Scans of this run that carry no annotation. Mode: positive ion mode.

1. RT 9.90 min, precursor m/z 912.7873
mz,intensity
59.0631,217
88.0773,117
100.1130,121
261.2244,84
335.2499,55
571.4860,55
577.5183,93
595.4644,169
595.5887,78
597.4825,684
599.4967,672
601.5128,999
603.5306,269
612.4581,55
613.4755,129
614.4756,107
615.4670,65
615.4924,99
859.7411,58
877.7275,380
894.7024,85
895.7247,933

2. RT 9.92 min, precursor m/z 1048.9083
mz,intensity
264.2686,75
586.5888,62
604.5989,114
630.6140,74
1030.8893,999
1048.9000,347

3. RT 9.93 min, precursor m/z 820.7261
mz,intensity
519.4404,113
520.4438,285
521.4506,460
522.4589,598
523.4617,548
545.4557,37
546.4586,102
547.4689,435
548.4741,920
549.4767,999
573.4861,137
574.4907,483
575.4935,648
576.5057,171
577.5085,227
601.5165,48
602.5221,181
603.5238,283
785.6888,35
803.7003,247
818.0923,33
820.7225,953

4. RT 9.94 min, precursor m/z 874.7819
mz,intensity
100.1134,65
184.0741,652
185.0773,127
186.0785,35
689.6422,999
871.9059,37

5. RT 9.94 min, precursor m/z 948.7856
mz,intensity
449.3604,21
463.3779,21
465.3938,28
491.3737,94
493.3881,198
503.4090,102
505.4247,50
507.3671,49
509.3814,50
533.4199,24
601.5170,152
603.5331,181
617.5129,27
761.6467,38
763.6691,37
772.6461,20
785.6637,41
790.6532,23
792.6667,36
802.6879,22
803.6982,91
948.7823,999

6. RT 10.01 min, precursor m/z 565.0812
mz,intensity
116.9684,39
195.0358,267
268.9486,32
310.9959,47
329.0078,124
353.0434,35
371.0548,999
565.0840,68

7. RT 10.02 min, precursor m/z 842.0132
mz,intensity
184.0731,999
507.4485,530
509.4548,101
535.4698,207
543.4303,157
545.4604,314
569.4366,321
575.4885,108
575.5089,349
586.4916,54
647.5474,114
823.7797,64
833.5106,421
842.0025,195

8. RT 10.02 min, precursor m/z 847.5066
mz,intensity
546.4566,92
547.4650,297
548.4731,617
549.4783,874
550.4818,615
551.4924,149
552.4961,98
572.4741,93
573.4836,357
574.4890,719
575.4937,999
576.4974,865
577.5070,187
578.5110,129
600.5055,150
601.5084,329
602.5126,332
603.5237,138
604.5254,124
812.7129,67
829.7218,91
830.7201,525

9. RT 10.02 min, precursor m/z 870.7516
mz,intensity
237.2219,55
245.2271,54
261.2222,71
263.2374,140
311.2585,77
319.2634,44
337.2740,102
571.4685,376
573.4824,999
574.4927,47
574.8535,52
575.0550,77
575.2426,42
575.4966,274
597.4855,98
599.4977,924
601.1057,48
601.5106,245
835.7135,179
853.7197,872
867.9628,85
870.7458,491

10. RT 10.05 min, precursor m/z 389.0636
mz,intensity
116.9687,309
134.9796,48
195.0367,999
371.0556,157
389.0647,47

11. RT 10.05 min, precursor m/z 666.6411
mz,intensity
252.2712,55
264.2679,263
551.5023,50
618.6179,81
630.6131,251
648.6251,999
666.6340,170

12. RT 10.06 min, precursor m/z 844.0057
mz,intensity
184.0738,58
263.2365,37
545.4537,258
547.4701,855
549.4874,240
561.4869,37
571.4691,374
573.4862,999
575.4989,358
599.5022,283
601.5181,220
603.5349,55
809.6929,51
827.7089,270

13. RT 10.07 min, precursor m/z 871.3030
mz,intensity
261.2212,42
263.2370,48
337.2737,37
571.4696,269
572.4737,101
573.4826,999
574.4877,385
575.4990,395
576.5038,157
597.4843,265
598.4886,111
599.4987,740
600.5045,298
601.5157,163
602.5201,68
835.7119,46
836.7162,33
853.7220,313
854.7256,249

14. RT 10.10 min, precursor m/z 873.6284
mz,intensity
184.0739,585
185.0773,79
263.2354,44
264.2402,31
572.4736,109
573.4833,332
574.4881,613
575.4947,944
576.5016,999
577.5082,331
578.5114,233
598.4899,109
599.4954,352
600.5036,570
601.5095,462
602.5145,480
603.5255,149
604.5302,170
838.7269,95
855.7288,55
856.7395,926
870.9557,68

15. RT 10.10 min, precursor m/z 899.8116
mz,intensity
263.2343,37
264.2401,30
598.4902,153
599.4968,414
600.5031,758
601.5090,999
602.5128,912
603.5236,278
604.5275,231
864.7390,91
881.7474,48
882.7518,894
896.8810,47

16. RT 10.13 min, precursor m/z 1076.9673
mz,intensity
264.2691,70
614.6219,82
630.6168,49
632.6327,140
1058.9247,999

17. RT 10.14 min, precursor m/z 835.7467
mz,intensity
59.0636,86
237.2189,12
239.2349,13
265.2527,11
521.4522,75
523.4703,71
536.4775,14
537.4771,25
538.4868,13
547.4647,93
549.4804,103
561.4875,10
562.4888,11
563.4911,24
564.4994,22
575.4981,105
576.5053,29
577.5146,47
578.5127,11
603.5304,46
803.7114,11
835.7430,999

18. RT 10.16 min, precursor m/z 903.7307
mz,intensity
83.0873,46
100.1135,622
101.1164,64
184.0723,90
623.4786,39
886.7628,34
900.8241,33
900.9182,34
903.7241,999

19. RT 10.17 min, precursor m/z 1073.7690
mz,intensity
116.9685,43
195.0353,999
851.7002,49
878.7218,34
879.7468,45
1073.7668,764

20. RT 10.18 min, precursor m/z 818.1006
mz,intensity
125.0002,35
184.0741,999
185.0783,166
518.5234,186
519.4332,35
545.4778,73
547.4720,55
551.5215,55
633.5629,96

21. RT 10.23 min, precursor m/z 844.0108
mz,intensity
184.0726,999
544.5295,54
547.4620,57
549.4748,91
571.4581,31
573.4881,96
575.4999,47
577.5247,87
659.5885,63
659.6110,173
827.7089,33
844.0116,45

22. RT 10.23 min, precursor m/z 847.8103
mz,intensity
263.2372,62
264.2405,33
313.2744,33
547.4701,389
548.4730,594
549.4844,581
550.4870,791
551.4995,35
552.5056,62
573.4847,618
574.4872,899
575.4993,719
576.5018,999
577.5173,66
578.5195,132
601.5169,204
602.5198,473
603.5319,31
604.5356,79
812.7159,61
830.7271,336
845.0331,61

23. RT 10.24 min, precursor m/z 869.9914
mz,intensity
184.0721,649
185.0738,90
207.9943,153
571.4691,447
573.4854,285
573.5093,31
574.4869,463
575.4911,204
590.4610,124
597.4950,156
601.4949,104
603.5350,303
811.5814,145
811.6819,182
834.8237,147
851.6974,794
851.7148,999
853.7177,37

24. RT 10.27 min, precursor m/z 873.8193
mz,intensity
245.2266,37
261.2213,44
263.2370,107
264.2405,53
313.2733,39
337.2734,43
339.2896,41
573.4835,585
574.4863,765
575.4973,784
576.5009,999
577.5156,170
578.5181,262
599.4990,580
600.5018,809
601.5150,539
602.5165,794
603.5322,54
604.5342,111
838.7315,154
856.7396,856
870.9682,79

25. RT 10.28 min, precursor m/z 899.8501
mz,intensity
245.2263,36
261.2216,39
263.2372,101
264.2406,46
265.2527,45
337.2734,55
338.2771,32
339.2894,64
340.2930,38
599.4979,656
600.5014,887
601.5128,794
602.5162,974
603.5370,163
604.5315,253
864.7465,164
881.7505,32
882.7535,999
896.8994,84

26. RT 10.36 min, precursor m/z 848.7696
mz,intensity
237.2223,45
239.2378,45
265.2534,77
313.2742,41
339.2896,34
549.4824,999
551.0217,59
551.5010,307
575.4979,834
577.0730,57
577.5125,943
603.5294,546
831.7386,195
846.0448,64
848.7610,420

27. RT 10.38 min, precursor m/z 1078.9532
mz,intensity
264.2682,57
614.6207,50
632.6303,154
1060.9424,999
1078.9486,601

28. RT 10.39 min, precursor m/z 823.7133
mz,intensity
523.4716,184
524.4747,315
549.4868,569
550.4897,999
551.5021,202
552.5058,398
577.5185,180
578.5214,440

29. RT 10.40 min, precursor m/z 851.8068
mz,intensity
549.4858,79
550.4905,289
551.4941,516
552.5002,496
553.5093,258
554.5120,184
575.5016,108
576.5060,537
577.5093,986
578.5135,999
579.5236,444
580.5267,349
604.5367,49
605.5393,99
606.5436,98
834.7498,70

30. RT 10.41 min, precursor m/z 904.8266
mz,intensity
100.1135,35
601.5150,57
602.5200,227
603.5237,604
604.5283,999
605.5317,840
606.5426,360
607.5490,248
869.7560,41
887.7832,238

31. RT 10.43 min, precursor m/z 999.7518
mz,intensity
116.1062,42
116.9675,46
117.1068,38
134.9821,41
143.0813,47
195.0359,999
575.4920,125
576.4993,40
577.5251,77
601.5214,60
603.5349,79
625.5076,66
900.7260,44
939.7435,293
940.7473,105
940.8015,36
982.6887,101
999.7504,514

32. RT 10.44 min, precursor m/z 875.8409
mz,intensity
263.2370,83
264.2403,38
265.2523,54
313.2732,40
339.2891,42
574.4893,55
575.4980,818
576.5013,999
577.5135,649
578.5165,795
601.5139,713
602.5171,971
603.5328,332
604.5327,537
840.7454,81
858.7567,463
872.9785,80

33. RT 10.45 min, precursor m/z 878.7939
mz,intensity
575.4987,23
576.5032,71
577.5089,165
578.5129,242
579.5182,205
580.5256,121
581.5295,73
601.5135,16
602.5200,51
603.5231,116
604.5271,175
605.5300,130
606.5418,40
607.5468,29
861.7686,52
878.7952,999

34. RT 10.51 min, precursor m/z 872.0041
mz,intensity
184.0735,999
185.0769,45
573.4866,113
574.4877,144
575.5005,114
589.5175,85
599.5027,78
600.5042,79
601.5206,123
603.5314,35
687.6280,45
813.6854,41
854.7287,58

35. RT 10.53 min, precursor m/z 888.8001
mz,intensity
263.2374,36
265.2531,55
339.2897,42
575.5016,188
587.5013,45
589.5142,999
591.5291,519
601.5147,572
603.5294,694
615.5325,136
617.5482,108
853.7613,36
871.7711,247
885.9466,47
888.7932,581

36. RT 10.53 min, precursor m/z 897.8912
mz,intensity
184.0734,74
247.2402,86
263.2371,66
265.2519,162
339.2977,89
575.5069,314
587.6555,63
589.5155,999
591.5286,796
597.4796,75
598.4871,127
599.4976,351
600.5015,756
601.5166,844
602.5297,137
603.5336,905
615.5208,82
615.5454,197
617.5539,291
714.6290,81
871.7694,127
880.7413,322

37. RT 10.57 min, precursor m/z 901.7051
mz,intensity
263.2371,41
265.2526,38
339.2892,44
578.5210,35
599.5004,69
600.5045,121
601.5154,812
602.5182,999
603.5319,525
604.5337,710
606.5500,33
866.7638,56
884.7744,398
898.9052,49

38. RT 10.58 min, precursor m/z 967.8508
mz,intensity
59.0629,58
116.1075,23
134.1214,12
577.5106,16
578.5115,21
603.5293,9
882.7499,310
885.7700,23
907.6994,16
923.7730,19
931.7402,26
964.7097,34
967.8394,999

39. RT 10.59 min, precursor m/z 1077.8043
mz,intensity
116.9690,42
195.0359,752
217.0175,30
877.7957,36
881.7343,40
881.7652,29
882.7599,89
883.7599,812
1077.7959,999

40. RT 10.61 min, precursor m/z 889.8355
mz,intensity
265.2528,51
575.4978,101
576.5052,79
577.5085,171
578.5217,42
588.5073,48
589.5156,465
590.5200,999
591.5319,212
592.5336,465
601.5198,206
602.5193,458
603.5264,372
604.5368,380
605.5393,51
615.5266,41
616.5334,102
618.5554,48
854.7677,34
872.7779,149

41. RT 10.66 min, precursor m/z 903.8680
mz,intensity
265.2524,77
266.2559,40
339.2889,58
340.2926,34
601.5163,184
602.5195,300
603.5281,864
604.5317,999
605.5530,223
606.1447,93
606.3366,42
606.5451,255
630.5500,42
868.7780,41
886.7880,322
900.9167,65

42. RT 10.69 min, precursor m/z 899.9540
mz,intensity
184.0744,97
599.4990,280
600.5082,617
601.5194,527
602.5211,999
603.5311,66
604.5392,73
864.7645,67
882.7641,415

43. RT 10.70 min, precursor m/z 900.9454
mz,intensity
184.0725,59
599.5025,34
601.5174,999
603.5336,501
883.7714,126

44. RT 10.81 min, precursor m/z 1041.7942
mz,intensity
116.9694,35
195.0362,847
847.7013,84
879.7932,35
883.7701,999
933.7716,39
933.7983,47
981.7624,62
1023.9420,48
1023.9841,118

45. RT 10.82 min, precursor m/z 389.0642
mz,intensity
116.9691,283
134.9799,45
195.0374,999
371.0552,189
389.0660,56

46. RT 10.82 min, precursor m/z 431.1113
mz,intensity
116.9686,194
134.9789,44
195.0364,769
237.0837,999
431.1126,68

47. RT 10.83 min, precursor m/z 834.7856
mz,intensity
535.5068,305
537.5232,999
549.4881,42
561.5206,836
563.5394,348
575.5038,222
577.5161,93
589.5552,62
817.7613,150
834.7856,775

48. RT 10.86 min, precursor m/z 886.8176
mz,intensity
184.0723,45
563.5351,32
587.5363,701
589.5516,999
599.4980,39
601.5164,235
869.7913,297
883.7659,48

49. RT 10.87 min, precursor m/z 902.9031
mz,intensity
601.5172,157
602.5193,32
603.5310,999
605.5471,142
885.7863,66

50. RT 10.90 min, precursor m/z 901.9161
mz,intensity
184.0739,39
579.5293,48
601.5182,500
602.5220,999
603.5322,281
604.5363,475
884.7741,171

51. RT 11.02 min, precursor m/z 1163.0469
mz,intensity
264.2710,31
614.6257,53
632.6334,126
1145.0354,999
1163.0476,553

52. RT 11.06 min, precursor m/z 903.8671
mz,intensity
601.5177,42
602.5204,95
603.5327,593
604.5358,999
605.5472,50
606.5497,79
886.7911,72

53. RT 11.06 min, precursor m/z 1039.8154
mz,intensity
116.9685,42
184.0747,50
195.0362,652
601.5065,30
602.5133,45
603.5371,116
604.5356,161
605.5476,31
668.5082,36
844.6642,83
845.6750,577
867.8305,25
881.7618,39
912.7932,39
938.8432,34
986.7452,44
986.7764,21
1004.9033,30
1039.8191,999

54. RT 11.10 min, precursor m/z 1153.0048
mz,intensity
237.0835,72
238.0855,15
571.4722,23
573.4877,42
575.5049,56
577.5169,23
597.4893,35
599.5024,83
601.5165,98
603.5361,39
853.7280,235
855.7421,161
879.7435,206
881.7592,100
985.7494,85
1057.7643,86
1075.7515,22
1087.8094,63
1117.8505,59
1135.8605,27
1135.9807,37
1153.0000,999

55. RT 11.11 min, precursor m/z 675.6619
mz,intensity
360.3520,180
640.6281,999
675.6654,95

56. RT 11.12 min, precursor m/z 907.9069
mz,intensity
577.5171,68
578.5208,117
605.5476,669
606.5510,999
607.5645,353
608.5663,609
633.5800,65
634.5834,149
904.9297,33

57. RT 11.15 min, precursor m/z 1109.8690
mz,intensity
116.9679,47
195.0361,894
873.7067,35
1109.8646,999

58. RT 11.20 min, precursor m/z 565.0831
mz,intensity
116.9692,34
195.0359,280
268.9527,34
310.9948,69
329.0075,146
371.0551,999
565.0847,84

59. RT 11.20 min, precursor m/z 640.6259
mz,intensity
57.0751,9
95.0911,11
116.9678,10
195.0344,119
253.0936,31
339.2946,13
341.3050,20
370.3608,19
371.0541,97
371.0734,32
389.0669,123
565.0776,82
565.1027,35
605.5436,219
605.5946,12
622.6055,45
623.4845,18
623.5338,73
640.6260,999

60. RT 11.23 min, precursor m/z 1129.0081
mz,intensity
549.4888,22
573.4845,79
575.4997,170
577.5203,92
599.5029,42
601.5168,68
603.5299,55
829.7245,121
831.7416,50
837.7219,14
855.7380,331
857.7604,50
1111.9812,43
1129.0054,999

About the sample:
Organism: Mus musculus
Run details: genotype: ob/+ heterozygote; time: 36 weeks of age; strain: BTBR; treatment: high-fat diet (54% kcal lard); material: sciatic nerve; method: QTOF positive mode
Title: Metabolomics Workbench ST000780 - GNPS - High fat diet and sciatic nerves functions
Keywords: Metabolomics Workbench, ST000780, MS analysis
